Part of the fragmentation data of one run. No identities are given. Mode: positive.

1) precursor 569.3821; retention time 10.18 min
569.384:1.00
566.567:0.02
401.199:0.06
331.181:0.02
325.120:0.02
311.313:0.05
310.313:0.10
309.330:0.03
283.282:0.07
282.277:0.17
267.122:0.02
256.818:0.03
237.080:0.03
180.073:0.02
149.043:0.02
122.993:0.02
120.996:0.06
80.946:0.02

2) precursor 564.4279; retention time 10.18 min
561.126:0.07
327.336:0.20
311.314:0.24
310.311:0.82
309.330:0.10
300.308:0.14
299.303:0.15
283.285:0.14
282.279:0.69
281.296:0.19
237.081:0.06
193.015:0.39
184.889:0.07
169.194:0.06
167.179:0.06
120.995:1.00
102.985:0.11
89.058:0.07

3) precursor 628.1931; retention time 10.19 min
626.392:0.45
625.390:0.85
570.390:0.20
569.383:0.71
429.089:0.18
371.099:0.25
361.024:0.13
359.028:0.19
356.067:0.43
355.069:1.00
300.063:0.15
299.062:0.51
285.008:0.21
266.999:0.13
225.051:0.16
224.063:0.16
223.065:0.48
80.948:0.11

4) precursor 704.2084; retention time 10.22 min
701.426:0.25
691.465:0.33
429.087:0.19
371.097:0.23
360.025:0.25
359.029:0.33
356.069:0.30
355.070:1.00
321.241:0.24
299.066:0.20
277.216:0.71
233.190:0.65
223.063:0.31
221.138:0.18
177.113:0.52
165.091:0.26
133.087:0.67
89.060:0.23

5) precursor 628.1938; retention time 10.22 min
626.397:0.37
625.393:1.00
371.104:0.17
361.023:0.09
359.023:0.18
357.065:0.24
356.071:0.36
355.068:0.69
300.062:0.10
299.061:0.46
285.009:0.19
281.050:0.18
267.002:0.19
225.046:0.17
224.062:0.16
223.064:0.30
207.032:0.12
73.046:0.10

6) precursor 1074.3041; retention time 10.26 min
445.120:0.18
431.084:0.14
430.089:0.12
429.086:0.34
373.096:0.11
372.101:0.18
371.098:0.55
360.025:0.10
359.026:0.18
357.064:0.14
356.069:0.31
355.068:1.00
341.017:0.08
299.062:0.25
297.083:0.08
285.008:0.08
281.049:0.10
240.096:0.07

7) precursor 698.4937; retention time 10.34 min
682.475:0.05
681.458:0.06
429.080:0.03
413.324:0.05
371.102:0.04
359.024:0.05
356.071:0.02
355.068:0.13
341.012:0.04
299.061:0.08
285.012:0.04
267.106:0.03
223.062:0.03
135.079:0.07
133.065:0.03
129.053:0.07
120.088:0.11
119.085:1.00

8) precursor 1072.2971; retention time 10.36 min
446.123:0.10
445.117:0.36
430.085:0.19
429.085:0.33
374.094:0.11
373.096:0.11
372.100:0.26
371.098:0.59
360.025:0.11
359.026:0.46
357.064:0.19
356.069:0.35
355.067:1.00
341.015:0.13
300.060:0.10
299.063:0.31
281.051:0.21
223.063:0.12

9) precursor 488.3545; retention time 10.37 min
471.335:0.24
360.209:0.16
359.203:0.45
315.183:0.10
278.217:0.34
277.214:0.84
234.192:0.15
233.190:0.97
209.115:0.25
177.110:0.15
165.090:1.00
149.095:0.10
147.079:0.24
133.086:0.54
122.069:0.12
121.064:0.86
119.084:0.12
89.059:0.25

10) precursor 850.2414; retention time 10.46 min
445.114:0.12
430.086:0.10
429.085:0.26
373.094:0.09
372.098:0.15
371.098:0.40
360.026:0.10
359.025:0.29
357.065:0.20
356.067:0.36
355.066:1.00
341.015:0.13
300.060:0.07
299.060:0.29
297.080:0.09
285.007:0.15
281.049:0.14
223.061:0.23

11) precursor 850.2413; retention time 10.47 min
445.115:0.12
430.084:0.10
429.084:0.23
373.092:0.09
372.098:0.12
371.097:0.36
360.026:0.09
359.025:0.31
357.064:0.20
356.067:0.36
355.066:1.00
341.014:0.12
300.059:0.09
299.059:0.31
297.079:0.08
285.007:0.14
281.048:0.13
223.061:0.25

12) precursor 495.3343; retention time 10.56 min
493.308:1.00
438.196:0.03
437.193:0.04
421.224:0.06
381.795:0.03
365.160:0.06
354.806:0.04
336.803:0.12
318.786:0.07
316.795:0.03
309.102:0.08
289.787:0.04
253.047:0.04
209.113:0.04
207.020:0.03
177.112:0.03
133.081:0.04
111.040:0.04

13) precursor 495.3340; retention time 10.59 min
493.308:1.00
437.189:0.07
365.164:0.14
364.168:0.04
336.801:0.12
318.786:0.11
310.102:0.05
309.102:0.15
301.808:0.04
253.038:0.11
177.113:0.04
167.103:0.04
165.090:0.04
155.020:0.05
147.066:0.04
133.085:0.08
121.015:0.05
89.058:0.05

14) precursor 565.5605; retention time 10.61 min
565.568:0.06
379.128:0.03
327.332:0.15
311.313:0.23
310.307:0.74
309.322:0.18
300.304:0.04
299.303:0.20
285.007:0.03
284.292:0.04
283.280:0.18
282.277:1.00
281.291:0.10
237.077:0.04
233.126:0.04
211.144:0.05
187.003:0.03
123.075:0.03

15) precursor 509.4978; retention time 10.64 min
507.276:0.03
423.196:0.04
311.309:0.05
310.308:0.15
309.327:0.03
299.301:0.18
283.280:0.19
282.278:0.90
281.293:0.13
271.273:0.17
255.249:0.20
254.245:1.00
253.259:0.20
226.215:0.08
225.234:0.03
211.139:0.03
142.940:0.03
133.082:0.03

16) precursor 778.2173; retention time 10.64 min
429.083:0.28
373.087:0.13
371.096:0.38
361.026:0.09
360.024:0.11
359.025:0.32
357.062:0.32
356.064:0.41
355.066:1.00
341.010:0.13
300.056:0.11
299.058:0.33
297.081:0.15
285.010:0.17
281.046:0.12
225.047:0.14
223.061:0.36
149.044:0.09

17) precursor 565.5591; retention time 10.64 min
437.189:0.04
328.338:0.09
327.332:0.27
312.305:0.03
311.310:0.17
310.307:1.00
309.323:0.14
301.315:0.05
300.308:0.08
299.302:0.21
284.289:0.05
283.279:0.25
282.276:0.84
281.292:0.23
281.049:0.03
223.060:0.04
211.143:0.06
91.055:0.03

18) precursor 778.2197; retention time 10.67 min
430.090:0.16
429.080:0.28
372.103:0.17
371.098:0.25
361.020:0.12
360.024:0.13
359.022:0.24
357.061:0.29
356.066:0.46
355.065:1.00
300.067:0.13
299.058:0.32
285.006:0.29
281.048:0.18
225.060:0.13
223.061:0.36
157.085:0.12
149.040:0.12

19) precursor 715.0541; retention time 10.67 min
713.435:0.25
345.000:0.31
343.001:0.72
342.040:0.44
341.004:0.64
340.043:1.00
338.046:0.81
291.994:0.15
289.999:0.49
288.001:0.33
287.042:0.49
285.043:0.50
236.996:0.15
183.994:0.17
181.998:0.19
181.034:0.17
179.039:0.51
177.043:0.21

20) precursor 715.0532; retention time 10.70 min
713.434:0.27
344.998:0.48
343.000:0.88
342.039:0.49
341.004:0.56
340.043:0.84
338.046:1.00
291.994:0.19
289.998:0.44
288.001:0.54
287.040:0.58
285.044:0.72
283.044:0.25
183.993:0.32
181.997:0.34
181.036:0.26
179.038:0.64
177.041:0.41

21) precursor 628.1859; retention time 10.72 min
626.387:0.31
625.382:0.42
429.082:0.10
371.095:0.24
359.027:0.14
357.063:0.21
356.066:0.27
355.066:1.00
341.012:0.10
303.019:0.08
301.052:0.11
300.059:0.13
299.059:0.52
285.004:0.28
281.051:0.08
266.995:0.22
225.040:0.13
223.060:0.37

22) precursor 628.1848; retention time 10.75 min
626.389:0.21
625.383:0.56
429.087:0.15
372.095:0.14
371.096:0.30
361.021:0.14
359.022:0.18
357.061:0.33
356.068:0.48
355.065:1.00
300.057:0.15
299.058:0.50
285.008:0.26
281.046:0.30
266.993:0.21
225.037:0.23
224.065:0.20
223.060:0.73

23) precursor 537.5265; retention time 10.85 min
453.775:0.02
408.786:0.03
363.784:0.02
354.807:0.02
318.789:0.02
300.304:0.04
299.304:0.17
284.287:0.02
283.278:0.14
282.275:1.00
281.290:0.20
278.216:0.04
234.193:0.02
191.103:0.02
153.088:0.02
148.081:0.02
133.084:0.02
115.075:0.02

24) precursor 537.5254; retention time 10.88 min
537.532:0.05
453.779:0.04
408.786:0.03
405.232:0.03
381.800:0.05
336.803:0.02
318.784:0.03
300.309:0.10
299.301:0.28
284.281:0.07
283.277:0.23
282.277:1.00
281.292:0.19
254.252:0.02
234.191:0.02
233.186:0.03
211.142:0.03
133.081:0.03

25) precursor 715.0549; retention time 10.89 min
713.431:0.19
393.044:0.17
344.998:0.28
343.000:0.88
342.041:0.46
341.004:0.42
340.043:1.00
338.045:0.82
289.999:0.56
289.038:0.14
288.001:0.35
287.041:0.59
285.044:0.58
283.047:0.13
181.996:0.25
181.033:0.17
179.038:0.48
177.042:0.41

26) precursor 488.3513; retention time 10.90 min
471.326:0.22
360.204:0.21
359.200:0.63
315.177:0.09
278.218:0.21
277.213:0.68
271.150:0.20
234.190:0.20
233.187:1.00
209.115:0.42
177.111:0.21
165.089:0.65
149.094:0.07
147.078:0.30
133.085:0.41
122.068:0.08
121.063:0.63
89.057:0.21

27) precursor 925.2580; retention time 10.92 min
445.115:0.17
431.081:0.11
430.084:0.16
429.083:0.37
373.092:0.13
372.097:0.19
371.096:0.52
360.024:0.09
359.024:0.29
357.063:0.18
356.066:0.35
355.065:1.00
341.013:0.11
299.058:0.25
297.079:0.09
285.006:0.10
281.047:0.10
223.061:0.17

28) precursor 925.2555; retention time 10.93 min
445.113:0.15
431.082:0.09
430.084:0.15
429.082:0.34
373.091:0.10
372.098:0.17
371.095:0.39
360.025:0.10
359.024:0.30
357.063:0.22
356.066:0.33
355.065:1.00
341.012:0.12
299.058:0.27
297.079:0.08
285.007:0.13
281.047:0.11
223.061:0.17

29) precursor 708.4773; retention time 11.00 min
708.477:0.51
692.456:0.18
691.450:0.34
340.042:0.45
338.044:0.97
336.048:0.70
321.240:0.14
287.039:0.23
285.043:0.60
283.046:0.68
277.212:1.00
233.187:0.42
179.039:0.35
177.109:0.40
177.040:0.61
165.089:0.34
133.084:0.94
89.058:0.30

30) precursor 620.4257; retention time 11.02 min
620.426:0.23
604.406:0.15
603.401:0.34
558.008:0.30
539.997:1.00
491.274:0.22
477.981:0.37
475.989:0.23
455.980:0.17
321.238:0.17
277.212:0.92
233.187:0.63
177.109:0.32
165.089:0.40
147.078:0.15
133.084:0.87
121.063:0.16
89.059:0.44

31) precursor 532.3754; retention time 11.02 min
516.347:0.10
515.349:0.24
404.228:0.08
403.224:0.33
282.277:0.11
278.215:0.17
277.213:1.00
234.192:0.10
233.186:0.72
209.116:0.21
177.110:0.20
166.091:0.10
165.089:0.64
149.094:0.11
147.078:0.19
133.084:0.69
121.063:0.33
89.058:0.27

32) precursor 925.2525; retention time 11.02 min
446.116:0.10
445.111:0.17
431.075:0.12
430.080:0.21
429.081:0.41
373.084:0.16
372.099:0.23
371.093:0.38
361.022:0.13
359.022:0.33
357.061:0.21
356.066:0.29
355.064:1.00
341.014:0.14
299.057:0.32
285.006:0.15
281.044:0.18
223.057:0.20

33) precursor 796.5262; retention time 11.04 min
796.528:0.91
781.510:0.13
780.499:0.23
779.504:0.43
321.234:0.11
278.214:0.33
277.211:0.98
265.158:0.17
234.188:0.12
233.186:0.93
209.112:0.17
177.109:0.56
175.094:0.37
147.077:0.15
133.084:1.00
131.066:0.17
89.058:0.54
87.043:0.16

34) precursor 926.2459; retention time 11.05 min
445.117:0.12
430.080:0.29
429.081:0.30
373.092:0.17
372.097:0.28
371.094:0.62
361.020:0.10
360.020:0.28
359.023:0.48
357.062:0.27
356.066:0.41
355.065:1.00
341.015:0.10
299.055:0.43
297.079:0.11
281.045:0.12
225.037:0.10
223.059:0.24

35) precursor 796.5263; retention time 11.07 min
796.521:1.00
779.495:0.36
321.237:0.11
303.228:0.09
278.214:0.14
277.211:0.82
259.204:0.12
233.186:0.64
221.134:0.13
209.114:0.13
191.102:0.13
177.110:0.57
175.092:0.15
165.087:0.31
133.083:0.87
131.068:0.10
121.064:0.12
89.058:0.47

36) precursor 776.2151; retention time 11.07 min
445.110:0.11
429.079:0.17
373.090:0.13
371.091:0.33
362.024:0.08
360.021:0.17
359.018:0.20
357.065:0.11
356.066:0.31
355.064:1.00
341.012:0.24
299.058:0.27
285.005:0.13
281.048:0.13
225.038:0.15
224.065:0.12
223.058:0.23
167.052:0.11

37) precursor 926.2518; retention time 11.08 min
446.111:0.11
445.109:0.22
431.079:0.11
430.082:0.24
429.081:0.36
373.085:0.11
372.096:0.27
371.094:0.48
361.018:0.11
360.024:0.22
359.021:0.32
357.059:0.29
356.064:0.61
355.062:1.00
299.057:0.26
285.003:0.09
223.060:0.22
133.084:0.09

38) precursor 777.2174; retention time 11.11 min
430.076:0.12
429.079:0.38
372.093:0.17
371.094:0.31
359.023:0.27
357.065:0.21
356.063:0.37
355.062:1.00
341.013:0.11
299.059:0.29
297.078:0.10
286.007:0.09
285.004:0.15
281.044:0.22
223.058:0.15
173.112:0.07
167.051:0.07
149.046:0.09

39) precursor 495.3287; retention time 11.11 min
493.304:1.00
437.183:0.06
426.786:0.06
408.776:0.05
381.799:0.05
365.153:0.06
363.163:0.05
337.795:0.05
319.788:0.05
318.783:0.08
309.101:0.12
253.035:0.05
252.052:0.04
233.186:0.07
179.102:0.04
177.040:0.06
133.085:0.06
109.098:0.05

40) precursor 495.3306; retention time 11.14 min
493.306:1.00
444.804:0.04
437.185:0.07
419.234:0.07
365.165:0.10
363.780:0.07
336.795:0.10
318.786:0.04
316.787:0.04
308.111:0.03
251.045:0.04
217.132:0.05
216.083:0.04
173.087:0.04
136.060:0.04
124.080:0.05
123.080:0.04
89.057:0.05

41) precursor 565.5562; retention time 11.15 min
565.555:0.12
437.197:0.08
339.137:0.03
327.331:0.26
312.300:0.03
311.308:0.22
310.304:0.94
309.323:0.20
300.303:0.04
299.303:0.24
299.062:0.05
283.277:0.18
282.275:1.00
281.290:0.22
211.138:0.06
137.093:0.04
133.103:0.02
123.079:0.03

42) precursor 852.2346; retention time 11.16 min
445.112:0.14
431.085:0.10
430.081:0.10
429.082:0.13
373.090:0.12
372.096:0.11
371.094:0.42
360.021:0.14
359.023:0.39
357.062:0.26
356.064:0.32
355.064:1.00
341.007:0.12
299.057:0.21
285.006:0.13
281.047:0.15
225.037:0.10
223.059:0.17

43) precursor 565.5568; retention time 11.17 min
437.179:0.03
411.182:0.04
355.059:0.04
328.334:0.10
327.331:0.24
312.311:0.05
311.310:0.10
310.307:1.00
309.323:0.17
300.305:0.07
299.301:0.23
294.201:0.03
283.277:0.20
282.275:0.94
281.290:0.19
237.079:0.05
211.142:0.06
89.059:0.03

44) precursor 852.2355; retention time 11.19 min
445.107:0.11
430.080:0.12
429.083:0.32
373.083:0.17
371.094:0.32
361.025:0.11
360.034:0.18
359.022:0.48
357.058:0.20
356.067:0.29
355.063:1.00
341.010:0.19
301.050:0.12
300.055:0.12
299.059:0.20
297.077:0.13
281.047:0.25
223.061:0.21

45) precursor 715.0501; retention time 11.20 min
713.433:0.17
344.997:0.27
343.000:0.59
342.038:0.43
341.004:0.42
340.041:0.91
338.045:1.00
336.048:0.19
289.998:0.34
287.999:0.15
287.040:0.47
285.042:0.64
283.045:0.18
183.993:0.14
181.995:0.15
181.035:0.20
179.038:0.62
177.041:0.30

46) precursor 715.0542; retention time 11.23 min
713.433:0.19
393.044:0.14
344.997:0.28
342.999:0.61
342.037:0.38
341.004:0.47
340.041:1.00
338.045:0.80
336.048:0.18
291.995:0.20
289.998:0.43
289.037:0.16
288.000:0.40
287.040:0.57
285.043:0.51
181.997:0.20
179.038:0.42
177.041:0.32

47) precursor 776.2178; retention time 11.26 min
445.113:0.08
430.081:0.16
429.081:0.19
372.098:0.11
371.098:0.33
361.022:0.09
360.026:0.10
359.023:0.36
357.066:0.15
356.064:0.33
355.067:1.00
341.009:0.13
300.059:0.09
299.060:0.37
297.079:0.12
285.005:0.19
281.048:0.10
223.060:0.26

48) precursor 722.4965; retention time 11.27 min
685.424:0.30
351.949:0.30
349.954:0.70
347.957:0.82
346.993:0.58
345.959:0.33
344.998:1.00
342.998:0.35
296.954:0.41
294.952:0.49
293.995:0.50
292.958:0.43
291.995:0.41
289.999:0.59
188.949:0.25
185.994:0.19
183.993:0.36
181.996:0.21

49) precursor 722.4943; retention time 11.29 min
686.423:0.15
685.429:1.00
351.950:0.17
350.915:0.17
349.952:0.78
347.956:0.75
346.994:0.43
345.960:0.42
344.999:0.57
343.001:0.31
296.953:0.17
294.952:0.42
292.952:0.18
291.994:0.37
289.998:0.22
188.949:0.20
186.952:0.35
183.993:0.21

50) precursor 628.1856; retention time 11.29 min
626.387:0.41
625.382:0.81
429.088:0.09
372.097:0.13
371.096:0.18
360.026:0.11
359.023:0.33
357.065:0.29
356.067:0.32
355.066:1.00
300.057:0.10
299.057:0.33
285.006:0.38
281.050:0.12
225.040:0.17
224.061:0.12
223.062:0.39
73.046:0.12

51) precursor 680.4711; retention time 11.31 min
665.450:0.07
664.447:0.28
663.444:0.55
610.396:0.01
609.391:0.08
608.385:0.39
607.383:0.89
553.327:0.08
552.325:0.38
551.321:1.00
497.266:0.06
496.263:0.32
495.260:0.97
440.201:0.07
439.198:0.19
383.136:0.03

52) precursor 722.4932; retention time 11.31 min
686.429:0.21
685.427:1.00
350.915:0.07
349.955:0.22
347.958:0.27
346.995:0.13
345.962:0.09
344.999:0.20
343.004:0.10
296.953:0.07
294.956:0.10
293.992:0.07
292.957:0.05
291.996:0.08
289.999:0.06
239.959:0.05
186.953:0.07
183.994:0.05

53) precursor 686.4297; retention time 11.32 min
686.430:1.00
666.453:0.05
610.392:0.07
609.383:0.03
555.341:0.01
554.332:0.06
553.328:0.05
552.328:0.01
498.272:0.06
497.263:0.08
496.259:0.03
442.208:0.02
441.212:0.02

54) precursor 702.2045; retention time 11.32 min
430.086:0.16
429.083:0.28
373.082:0.09
371.097:0.35
361.021:0.14
359.026:0.37
357.065:0.11
356.068:0.40
355.068:1.00
342.021:0.09
341.009:0.18
299.058:0.32
297.081:0.15
285.006:0.28
281.050:0.23
225.046:0.12
223.061:0.51
167.052:0.08

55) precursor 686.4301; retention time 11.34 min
686.431:1.00
667.464:0.01
666.452:0.05
625.381:0.02
611.390:0.01
610.393:0.09
609.390:0.02
555.328:0.02
554.330:0.05
553.331:0.05
552.326:0.02
499.268:0.01
498.273:0.04
497.265:0.07
496.264:0.03
441.202:0.02

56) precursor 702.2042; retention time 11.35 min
430.089:0.12
429.082:0.16
371.095:0.24
359.027:0.26
357.061:0.12
356.068:0.31
355.067:1.00
342.012:0.13
341.012:0.17
300.058:0.12
299.060:0.42
285.010:0.17
281.049:0.21
266.995:0.09
224.060:0.12
223.061:0.42
167.051:0.11
119.086:0.09

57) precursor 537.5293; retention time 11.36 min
537.533:0.04
318.794:0.01
300.307:0.05
299.302:0.18
283.281:0.22
282.276:1.00
281.292:0.18

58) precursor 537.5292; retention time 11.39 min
537.528:0.02
300.306:0.05
299.303:0.19
284.284:0.02
283.280:0.20
282.277:1.00
281.292:0.16

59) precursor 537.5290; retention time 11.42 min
537.529:0.03
300.305:0.05
299.302:0.20
284.283:0.02
283.280:0.20
282.277:1.00
281.292:0.17

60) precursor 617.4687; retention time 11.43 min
615.577:0.11
603.407:0.30
560.512:0.41
559.511:0.86
539.999:0.33
491.278:0.16
477.984:0.16
321.240:0.14
278.219:0.14
277.214:1.00
259.201:0.12
233.188:0.69
177.110:0.32
165.090:0.30
147.080:0.14
133.084:0.56
121.063:0.16
89.059:0.35

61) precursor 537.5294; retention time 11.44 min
537.528:0.03
300.305:0.04
299.303:0.19
284.282:0.02
283.280:0.19
282.277:1.00
281.292:0.16
254.245:0.01

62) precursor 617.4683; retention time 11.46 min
615.572:0.16
603.406:0.33
560.516:0.38
559.511:1.00
540.000:0.35
491.280:0.15
321.238:0.17
278.217:0.13
277.214:0.86
233.187:0.80
209.114:0.13
191.103:0.10
177.109:0.22
165.090:0.22
147.079:0.25
133.084:0.75
121.063:0.30
89.059:0.37

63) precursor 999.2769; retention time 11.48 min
446.112:0.11
445.117:0.21
431.081:0.14
430.085:0.17
429.084:0.39
373.094:0.13
372.097:0.19
371.097:0.57
359.024:0.28
357.065:0.21
356.067:0.35
355.066:1.00
341.013:0.13
299.059:0.29
297.079:0.08
285.007:0.11
281.050:0.15
223.062:0.12

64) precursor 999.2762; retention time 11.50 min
446.115:0.08
445.114:0.19
431.083:0.11
430.084:0.17
429.084:0.37
373.092:0.12
372.098:0.19
371.097:0.57
359.025:0.26
357.064:0.20
356.067:0.33
355.066:1.00
341.014:0.11
299.058:0.27
297.080:0.09
285.007:0.10
281.048:0.12
223.061:0.19

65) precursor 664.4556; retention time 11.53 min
664.457:0.41
648.432:0.13
647.427:0.36
551.322:0.30
496.262:0.16
495.260:0.36
321.239:0.15
278.215:0.16
277.214:1.00
234.187:0.12
233.189:0.64
209.113:0.13
177.110:0.36
165.089:0.28
147.080:0.16
133.084:0.75
121.064:0.14
89.058:0.31

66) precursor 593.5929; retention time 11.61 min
593.592:0.09
538.341:0.02
537.331:0.06
339.348:0.03
338.339:0.04
328.339:0.10
327.334:0.41
312.316:0.04
311.309:0.30
310.308:1.00
309.323:0.25
282.283:0.05
198.865:0.02
193.083:0.02

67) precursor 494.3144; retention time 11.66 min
494.314:1.00
438.196:0.06
437.192:0.35
421.215:0.04
381.799:0.05
381.186:0.05
336.792:0.03
323.142:0.04
309.094:0.03
256.818:0.03
243.116:0.05
194.181:0.03
177.111:0.06
171.062:0.04
163.074:0.04
147.077:0.04
133.086:0.10
95.084:0.03

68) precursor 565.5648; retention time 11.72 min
565.560:0.24
437.200:0.06
355.071:0.08
328.337:0.09
327.334:0.42
311.310:0.21
310.308:1.00
310.098:0.06
309.328:0.23
309.292:0.08
299.302:0.29
284.282:0.08
283.280:0.15
282.277:0.77
281.295:0.05
237.087:0.09
190.947:0.07
82.946:0.06

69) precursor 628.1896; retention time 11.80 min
626.392:0.39
625.388:1.00
429.083:0.08
371.104:0.09
359.030:0.07
357.068:0.05
356.069:0.20
355.067:0.52
341.014:0.05
300.060:0.08
299.061:0.19
297.082:0.05
286.016:0.05
285.010:0.20
281.051:0.06
266.995:0.05
225.043:0.05
223.064:0.19

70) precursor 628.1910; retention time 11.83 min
626.391:0.49
625.390:1.00
371.099:0.07
359.029:0.09
357.067:0.11
356.068:0.16
355.068:0.51
300.059:0.05
299.060:0.16
285.009:0.15
281.049:0.13
268.001:0.05
267.000:0.09
225.040:0.06
224.065:0.07
223.062:0.31
167.054:0.10
73.047:0.06

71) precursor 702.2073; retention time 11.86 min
431.086:0.12
430.087:0.12
429.090:0.34
372.099:0.14
371.101:0.32
360.028:0.13
359.027:0.35
357.068:0.21
356.064:0.17
355.068:1.00
341.018:0.22
299.060:0.38
297.081:0.13
285.007:0.17
281.050:0.19
256.819:0.15
225.045:0.13
223.061:0.44

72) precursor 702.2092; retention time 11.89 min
430.092:0.10
429.084:0.12
372.099:0.14
371.099:0.17
361.025:0.10
360.031:0.19
359.030:0.28
357.063:0.17
356.067:0.39
355.068:1.00
341.018:0.15
299.063:0.19
285.010:0.12
281.051:0.16
225.041:0.18
224.065:0.10
223.061:0.29
119.083:0.11

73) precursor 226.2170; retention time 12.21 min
184.207:0.11
148.963:0.14
145.953:0.11
143.961:0.17
132.965:0.17
128.963:0.13
127.975:0.10
126.968:0.33
124.087:0.10
119.977:0.10
118.967:0.47
117.980:0.23
117.960:0.11
116.973:1.00
116.952:0.19
115.966:0.11
114.956:0.41
98.962:0.15

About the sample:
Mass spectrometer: maXis
Sample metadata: method: C18 RP-UHPLC, Bruker maXis Impact; run type: blank
Dataset: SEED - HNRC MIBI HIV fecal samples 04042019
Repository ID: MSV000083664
